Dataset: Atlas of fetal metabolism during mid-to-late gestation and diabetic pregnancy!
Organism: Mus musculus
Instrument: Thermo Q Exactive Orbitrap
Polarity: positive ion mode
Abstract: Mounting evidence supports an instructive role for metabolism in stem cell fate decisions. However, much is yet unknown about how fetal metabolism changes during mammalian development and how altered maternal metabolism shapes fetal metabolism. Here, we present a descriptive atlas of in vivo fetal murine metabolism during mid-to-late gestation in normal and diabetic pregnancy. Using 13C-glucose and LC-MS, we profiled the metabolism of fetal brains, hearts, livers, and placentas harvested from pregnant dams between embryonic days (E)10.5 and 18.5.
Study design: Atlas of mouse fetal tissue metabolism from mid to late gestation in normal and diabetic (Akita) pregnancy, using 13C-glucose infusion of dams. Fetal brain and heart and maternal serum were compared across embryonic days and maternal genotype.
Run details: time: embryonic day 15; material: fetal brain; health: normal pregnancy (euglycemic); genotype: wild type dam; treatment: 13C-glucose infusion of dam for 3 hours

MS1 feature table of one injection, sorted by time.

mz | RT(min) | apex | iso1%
380.1902 | 6.47 | 2.4e4 | -
401.2466 | 6.47 | 1.8e4 | -
259.0918 | 6.53 | 2.2e5 | -
192.0498 | 6.53 | 2.0e5 | -
203.0522 | 6.53 | 1.1e5 | -
225.0711 | 6.53 | 1.1e5 | -
344.0880 | 6.53 | 1.1e5 | -
252.1435 | 6.53 | 6.6e4 | -
168.0763 | 6.53 | 5.7e4 | -
202.0708 | 6.53 | 5.5e4 | -
330.1287 | 6.53 | 4.3e4 | -
198.0968 | 6.53 | 4.2e4 | -
104.0425 | 6.53 | 4.2e4 | -
156.1017 | 6.53 | 3.9e4 | -
220.0811 | 6.53 | 3.7e4 | -
104.0597 | 6.53 | 3.5e4 | -
104.0822 | 6.53 | 3.2e4 | -
276.1548 | 6.53 | 3.0e4 | -
188.1754 | 6.53 | 2.9e4 | -
238.0918 | 6.53 | 2.8e4 | -
289.0481 | 6.53 | 2.4e4 | -
83.0608 | 6.53 | 2.3e4 | -
171.1376 | 6.53 | 1.7e4 | -
210.0605 | 6.58 | 6.8e4 | -
248.1121 | 6.58 | 6.0e4 | -
190.0818 | 6.58 | 4.7e4 | -
349.0464 | 6.58 | 4.5e4 | -
164.0663 | 6.58 | 4.4e4 | -
423.1816 | 6.58 | 3.8e4 | -
348.9424 | 6.58 | 3.6e4 | -
235.1169 | 6.58 | 3.4e4 | -
158.1537 | 6.58 | 2.9e4 | -
371.0987 | 6.58 | 2.9e4 | -
166.0858 | 6.58 | 2.6e4 | -
237.1957 | 6.58 | 2.5e4 | -
190.0494 | 6.58 | 2.5e4 | -
220.0635 | 6.58 | 2.3e4 | -
272.1333 | 6.58 | 1.9e4 | -
150.1123 | 6.58 | 1.7e4 | -
350.1006 | 6.63 | 1.2e5 | -
440.2047 | 6.63 | 1.1e5 | 19
332.0745 | 6.63 | 1.1e5 | -
189.1061 | 6.63 | 4.1e4 | -
117.0680 | 6.63 | 3.7e4 | -
100.0759 | 6.63 | 3.2e4 | -
810.1295 | 6.63 | 2.7e4 | -
487.2117 | 6.63 | 2.7e4 | -
283.2816 | 6.63 | 2.6e4 | -
193.1331 | 6.63 | 2.0e4 | -
212.1754 | 6.68 | 1.9e5 | -
164.0291 | 6.68 | 1.4e5 | -
193.0944 | 6.68 | 9.8e4 | -
372.0827 | 6.68 | 6.6e4 | -
204.0975 | 6.68 | 6.4e4 | -
146.1649 | 6.68 | 4.3e4 | -
219.0972 | 6.68 | 4.3e4 | -
209.0684 | 6.68 | 4.0e4 | -
277.0887 | 6.68 | 3.6e4 | -
469.1586 | 6.68 | 3.5e4 | -
228.1225 | 6.68 | 3.5e4 | -
200.1126 | 6.68 | 3.4e4 | -
345.1678 | 6.68 | 2.9e4 | -
401.1754 | 6.68 | 2.6e4 | -
382.1994 | 6.68 | 2.6e4 | -
195.1217 | 6.68 | 1.5e4 | -
406.1310 | 6.74 | 2.0e5 | 24
212.0840 | 6.74 | 1.9e5 | -
212.0862 | 6.74 | 1.6e5 | -
176.1278 | 6.74 | 1.4e5 | -
120.0556 | 6.74 | 1.3e5 | -
120.0590 | 6.74 | 1.3e5 | -
213.0938 | 6.74 | 1.2e5 | -
211.0880 | 6.74 | 1.2e5 | -
503.2072 | 6.74 | 1.1e5 | -
314.0838 | 6.74 | 9.7e4 | -
274.0914 | 6.74 | 8.7e4 | -
212.1377 | 6.74 | 5.3e4 | -
236.0726 | 6.74 | 5.2e4 | -
292.1021 | 6.74 | 5.1e4 | -
208.0778 | 6.74 | 4.8e4 | -
155.0424 | 6.74 | 4.6e4 | -
260.1711 | 6.74 | 4.6e4 | -
221.0418 | 6.74 | 3.9e4 | -
422.1043 | 6.74 | 3.9e4 | -
102.0670 | 6.74 | 3.6e4 | -
429.1576 | 6.74 | 2.5e4 | -
104.0830 | 6.74 | 2.3e4 | -
268.0840 | 6.74 | 2.0e4 | -
205.1179 | 6.79 | 2.0e5 | -
332.0942 | 6.79 | 1.7e5 | -
358.1962 | 6.79 | 1.6e5 | -
233.0625 | 6.79 | 1.4e5 | 28
198.0425 | 6.79 | 1.3e5 | -
239.1231 | 6.79 | 1.2e5 | -
384.1487 | 6.79 | 1.0e5 | -
174.0759 | 6.79 | 1.0e5 | -
181.0328 | 6.79 | 8.7e4 | -
312.1156 | 6.79 | 8.3e4 | 30
429.1702 | 6.79 | 8.3e4 | -
84.0449 | 6.79 | 8.0e4 | -
232.0424 | 6.79 | 6.6e4 | -
302.1436 | 6.79 | 6.4e4 | -
213.0846 | 6.79 | 6.4e4 | -
346.1234 | 6.79 | 5.3e4 | -
176.0914 | 6.79 | 5.0e4 | -
173.0918 | 6.79 | 4.7e4 | -
411.1600 | 6.79 | 4.6e4 | -
311.1075 | 6.79 | 4.4e4 | -
187.1073 | 6.79 | 4.1e4 | -
487.2782 | 6.79 | 3.6e4 | -
250.0850 | 6.79 | 3.5e4 | -
732.5504 | 6.79 | 3.4e4 | -
760.5813 | 6.79 | 3.3e4 | -
327.1024 | 6.79 | 2.6e4 | -
310.1299 | 6.79 | 2.4e4 | -
152.1278 | 6.79 | 1.6e4 | -
212.0607 | 6.85 | 2.3e5 | -
121.0626 | 6.85 | 2.3e5 | -
189.0866 | 6.85 | 1.9e5 | 14
212.1250 | 6.85 | 1.3e5 | -
120.0570 | 6.85 | 1.3e5 | -
212.1031 | 6.85 | 1.2e5 | -
401.2134 | 6.85 | 1.0e5 | -
302.1339 | 6.85 | 8.7e4 | -
279.0468 | 6.85 | 7.4e4 | -
308.0902 | 6.85 | 6.2e4 | -
102.0441 | 6.85 | 4.8e4 | -
231.0970 | 6.85 | 4.8e4 | -
228.1072 | 6.85 | 4.4e4 | -
102.0279 | 6.85 | 4.3e4 | -
441.1535 | 6.85 | 4.0e4 | -
208.0634 | 6.85 | 3.5e4 | -
218.1495 | 6.85 | 3.4e4 | -
373.2069 | 6.85 | 3.3e4 | -
102.0655 | 6.85 | 2.8e4 | -
191.0740 | 6.85 | 2.0e4 | -
118.0528 | 6.85 | 1.4e4 | -
758.5663 | 6.85 | 1.4e4 | -
360.1489 | 6.89 | 2.0e5 | -
212.1307 | 6.89 | 1.3e5 | -
120.0467 | 6.89 | 1.2e5 | -
120.0728 | 6.89 | 9.9e4 | -
148.0601 | 6.89 | 8.2e4 | -
266.1227 | 6.89 | 7.0e4 | -
212.0766 | 6.89 | 4.5e4 | -
245.1125 | 6.89 | 4.5e4 | -
212.1352 | 6.89 | 4.4e4 | -
212.0504 | 6.89 | 4.2e4 | -
128.0706 | 6.89 | 2.4e4 | -
230.1153 | 6.89 | 1.7e4 | -
304.1494 | 6.89 | 1.7e4 | -
745.1365 | 6.95 | 1.9e5 | -
773.0754 | 6.95 | 1.8e5 | -
219.1334 | 6.95 | 1.5e5 | -
383.0855 | 6.95 | 1.1e5 | -
188.1027 | 6.95 | 1.1e5 | -
223.0807 | 6.95 | 9.0e4 | -
233.1127 | 6.95 | 8.9e4 | -
370.0939 | 6.95 | 6.1e4 | -
126.0351 | 6.95 | 4.3e4 | -
284.0792 | 6.95 | 4.3e4 | -
222.1435 | 6.95 | 3.4e4 | -
138.5992 | 6.95 | 2.9e4 | -
240.1071 | 6.95 | 2.8e4 | -
247.1395 | 7.00 | 2.3e5 | 24
258.0516 | 7.00 | 1.5e5 | -
280.0911 | 7.00 | 1.4e5 | -
385.1530 | 7.00 | 1.2e5 | -
328.1131 | 7.00 | 8.5e4 | -
250.1497 | 7.00 | 7.2e4 | -
110.0714 | 7.00 | 5.8e4 | -
184.0729 | 7.05 | 2.2e5 | -
283.1094 | 7.05 | 1.9e5 | -
86.0605 | 7.05 | 9.6e4 | -
469.1962 | 7.05 | 7.3e4 | -
440.0598 | 7.05 | 6.8e4 | -
126.0409 | 7.10 | 2.0e5 | -
126.0281 | 7.10 | 2.0e5 | -
104.1072 | 7.10 | 1.9e5 | -
876.1064 | 7.10 | 1.5e5 | -
251.0226 | 7.10 | 1.0e5 | -
643.1045 | 7.15 | 2.0e5 | -
398.0320 | 7.15 | 1.9e5 | -
252.0341 | 7.15 | 1.9e5 | -
110.0072 | 7.15 | 1.1e5 | -
515.2111 | 7.15 | 7.5e4 | -
126.0142 | 7.20 | 1.8e5 | -
251.0810 | 7.20 | 1.5e5 | -
340.0831 | 7.20 | 1.5e5 | -
751.0918 | 7.20 | 1.4e5 | -
90.0649 | 7.20 | 1.3e5 | -
250.9934 | 7.20 | 1.3e5 | -
508.1379 | 7.20 | 1.2e5 | -
593.1207 | 7.20 | 1.1e5 | -
273.0176 | 7.20 | 1.0e5 | -
633.1522 | 7.20 | 1.0e5 | -
115.0501 | 7.24 | 1.2e5 | -
263.1001 | 7.29 | 1.9e5 | -
257.0906 | 7.29 | 1.9e5 | -
249.1551 | 7.29 | 1.3e5 | -
90.0460 | 7.29 | 1.3e5 | -
598.0971 | 7.29 | 1.2e5 | -
258.0749 | 7.34 | 2.0e5 | -
361.1639 | 7.34 | 1.6e5 | -
90.0779 | 7.34 | 1.0e5 | -
90.0324 | 7.34 | 1.0e5 | -
479.1385 | 7.39 | 1.7e5 | -
91.2859 | 7.39 | 1.1e5 | -
87.0557 | 7.39 | 9.7e4 | -
84.0446 | 7.45 | 2.0e5 | -
169.0578 | 7.45 | 1.2e5 | -
73.7900 | 7.45 | 8.5e4 | -
123.0554 | 7.50 | 2.0e5 | -
101.0712 | 7.50 | 1.6e5 | -
152.0929 | 7.55 | 1.4e5 | -
295.1515 | 7.55 | 9.0e4 | -
439.1590 | 7.55 | 7.6e4 | -
768.1193 | 7.60 | 1.6e5 | -
189.1226 | 7.60 | 1.1e5 | -
454.1588 | 7.60 | 8.4e4 | -
358.1632 | 7.65 | 1.9e5 | -
308.2348 | 7.65 | 1.2e5 | -
77.0219 | 7.65 | 4.3e4 | -
227.1132 | 7.70 | 1.4e5 | -
519.1773 | 7.70 | 1.2e5 | -
273.0742 | 7.70 | 9.9e4 | -
266.1226 | 7.70 | 9.6e4 | -
523.1453 | 7.74 | 2.0e5 | -
148.0120 | 7.74 | 1.9e5 | -
104.0806 | 7.74 | 1.3e5 | -
361.1818 | 7.74 | 1.1e5 | -
309.1282 | 7.74 | 1.0e5 | -
179.0481 | 7.74 | 1.0e5 | -
98.9835 | 7.79 | 1.7e5 | -
153.0767 | 7.79 | 1.6e5 | -
288.0739 | 7.79 | 1.3e5 | -
513.1379 | 7.79 | 1.2e5 | -
161.1279 | 7.79 | 7.3e4 | -
89.0705 | 7.79 | 6.8e4 | -
80.9729 | 7.79 | 4.4e4 | -
198.0522 | 7.84 | 1.2e5 | -
184.1181 | 7.84 | 1.1e5 | -
249.1076 | 7.84 | 9.6e4 | -
367.0646 | 7.89 | 1.9e5 | -
104.0841 | 7.89 | 1.7e5 | -
184.2821 | 7.89 | 9.6e4 | -
103.0585 | 7.89 | 7.9e4 | -
331.0689 | 7.89 | 6.2e4 | -
148.0135 | 7.94 | 2.4e5 | -
148.0399 | 7.94 | 2.4e5 | -
339.1070 | 7.94 | 1.8e5 | -
287.1359 | 7.94 | 1.8e5 | -
148.0661 | 7.94 | 1.7e5 | -
104.0854 | 7.94 | 1.2e5 | -
136.0507 | 7.94 | 1.1e5 | -
104.0620 | 7.94 | 1.0e5 | -
150.1156 | 7.94 | 9.5e4 | -
149.0434 | 7.94 | 9.1e4 | -
104.0557 | 7.94 | 9.1e4 | -
150.0192 | 7.94 | 8.8e4 | -
150.0469 | 7.94 | 8.6e4 | -
353.1072 | 7.94 | 7.7e4 | -
98.9817 | 7.94 | 7.5e4 | -
128.0704 | 7.94 | 6.2e4 | -
85.0482 | 7.94 | 5.9e4 | -
104.1063 | 7.99 | 7.6e4 | -
421.1101 | 7.99 | 7.5e4 | -
91.7837 | 7.99 | 7.2e4 | -
150.0173 | 7.99 | 6.7e4 | -
318.1675 | 7.99 | 5.2e4 | -
71.0713 | 7.99 | 4.0e4 | -
104.0663 | 8.04 | 1.5e5 | -
582.2098 | 8.04 | 1.4e5 | -
156.0416 | 8.04 | 1.2e5 | -
164.0913 | 8.04 | 8.4e4 | -
144.0653 | 8.09 | 1.9e5 | -
246.0788 | 8.09 | 1.7e5 | -
222.0286 | 8.09 | 1.5e5 | -
336.1392 | 8.09 | 1.4e5 | -
176.0815 | 8.09 | 1.2e5 | -
188.1755 | 8.09 | 8.1e4 | -
359.1205 | 8.09 | 8.1e4 | -
384.1136 | 8.09 | 7.1e4 | -
402.1532 | 8.09 | 4.9e4 | -
198.0367 | 8.15 | 2.2e5 | -
137.0546 | 8.15 | 2.1e5 | -
428.1779 | 8.15 | 1.5e5 | -
279.1179 | 8.15 | 1.3e5 | -
88.0397 | 8.15 | 1.3e5 | -
116.0343 | 8.15 | 1.1e5 | -
301.1262 | 8.15 | 9.8e4 | -
177.0999 | 8.15 | 9.5e4 | -
102.1280 | 8.15 | 7.7e4 | -
485.1281 | 8.15 | 7.6e4 | -
113.0711 | 8.15 | 4.9e4 | -
263.0537 | 8.20 | 1.1e5 | -
198.0842 | 8.20 | 8.3e4 | -
185.1052 | 8.20 | 6.8e4 | -
134.0854 | 8.20 | 4.7e4 | -
342.2013 | 8.20 | 4.6e4 | -
271.1034 | 8.20 | 4.5e4 | -
378.0690 | 8.25 | 1.7e5 | -
302.0627 | 8.25 | 1.6e5 | -
511.0953 | 8.25 | 1.5e5 | -
112.0507 | 8.25 | 9.4e4 | -
275.0519 | 8.25 | 9.0e4 | -
306.0576 | 8.25 | 7.8e4 | -
329.1483 | 8.25 | 5.2e4 | -
238.0917 | 8.25 | 4.3e4 | -
195.0028 | 8.30 | 1.9e5 | -
282.1176 | 8.30 | 1.8e5 | -
431.0715 | 8.30 | 1.6e5 | -
360.1492 | 8.30 | 1.0e5 | -
263.0490 | 8.30 | 7.3e4 | -
193.0575 | 8.30 | 6.9e4 | -
187.0186 | 8.30 | 6.3e4 | -
164.0552 | 8.30 | 5.7e4 | -
560.0774 | 8.30 | 4.4e4 | -
308.0643 | 8.30 | 4.4e4 | -
284.0520 | 8.30 | 4.4e4 | -
270.0999 | 8.30 | 4.3e4 | -
248.0525 | 8.30 | 4.0e4 | -
306.0748 | 8.30 | 3.7e4 | -
140.0105 | 8.30 | 3.0e4 | -
248.1695 | 8.30 | 2.8e4 | -
205.0815 | 8.35 | 1.1e5 | -
159.1123 | 8.35 | 7.4e4 | -
359.0959 | 8.35 | 6.5e4 | -
310.1121 | 8.35 | 4.8e4 | -
508.1082 | 8.35 | 4.7e4 | -
395.1081 | 8.40 | 1.5e5 | -
172.0715 | 8.40 | 1.4e5 | -
264.0469 | 8.40 | 1.0e5 | -
234.0244 | 8.40 | 9.5e4 | -
630.0698 | 8.40 | 8.5e4 | -
400.2432 | 8.40 | 8.5e4 | -
340.0269 | 8.40 | 7.7e4 | -
384.0553 | 8.40 | 5.7e4 | -
212.0518 | 8.40 | 5.2e4 | -
519.1256 | 8.40 | 4.3e4 | -
347.0241 | 8.40 | 3.8e4 | -
332.1557 | 8.40 | 3.8e4 | -
442.1843 | 8.40 | 3.6e4 | -
216.0139 | 8.40 | 3.2e4 | -
288.1179 | 8.40 | 2.4e4 | -
210.0604 | 8.40 | 2.1e4 | -
190.1071 | 8.46 | 2.0e5 | -
423.1295 | 8.46 | 1.7e5 | -
342.0687 | 8.46 | 1.6e5 | 11
149.0829 | 8.46 | 1.3e5 | -
611.0980 | 8.46 | 1.2e5 | 48
639.0712 | 8.46 | 1.2e5 | -
615.1526 | 8.46 | 1.2e5 | 31
423.0778 | 8.46 | 9.2e4 | -
519.1775 | 8.46 | 8.3e4 | -
819.1223 | 8.46 | 8.1e4 | -
260.0526 | 8.46 | 7.8e4 | -
255.0638 | 8.46 | 7.7e4 | -
252.1436 | 8.46 | 6.8e4 | -
213.0397 | 8.46 | 4.6e4 | -
290.0195 | 8.46 | 4.5e4 | -
138.0548 | 8.46 | 4.4e4 | -
405.0083 | 8.46 | 3.1e4 | -
168.0653 | 8.46 | 2.7e4 | -
247.0474 | 8.46 | 2.1e4 | -
91.2862 | 8.46 | 2.0e4 | -
194.1384 | 8.46 | 1.9e4 | -
83.0608 | 8.46 | 1.5e4 | -
450.0176 | 8.51 | 1.1e5 | -
431.0456 | 8.51 | 1.0e5 | -
146.0268 | 8.51 | 1.0e5 | -
180.0864 | 8.51 | 9.9e4 | -
432.0490 | 8.51 | 5.4e4 | -
614.1074 | 8.51 | 5.3e4 | -
433.0523 | 8.51 | 5.2e4 | -
422.0346 | 8.51 | 5.2e4 | -
212.0779 | 8.51 | 4.5e4 | -
257.0415 | 8.51 | 3.2e4 | -
428.2724 | 8.51 | 3.1e4 | -
506.0129 | 8.51 | 3.0e4 | -
780.0940 | 8.51 | 2.8e4 | -
148.0335 | 8.51 | 2.8e4 | -
211.9614 | 8.51 | 2.8e4 | -
631.1342 | 8.51 | 2.7e4 | -
468.0152 | 8.51 | 2.3e4 | -
630.1309 | 8.51 | 2.3e4 | -
141.1132 | 8.51 | 2.2e4 | -
197.0382 | 8.51 | 2.1e4 | -
115.0697 | 8.51 | 1.6e4 | -
749.1061 | 8.56 | 1.8e5 | 21
184.0434 | 8.56 | 1.5e5 | -
491.0316 | 8.56 | 1.1e5 | 31
466.0608 | 8.56 | 3.3e4 | -
272.0871 | 8.56 | 3.0e4 | -
591.0357 | 8.56 | 2.5e4 | -
428.1337 | 8.56 | 2.5e4 | -
732.0523 | 8.56 | 2.4e4 | 85
241.0483 | 8.61 | 2.4e5 | 7
710.0731 | 8.61 | 1.9e5 | 21
141.9822 | 8.61 | 1.8e5 | -
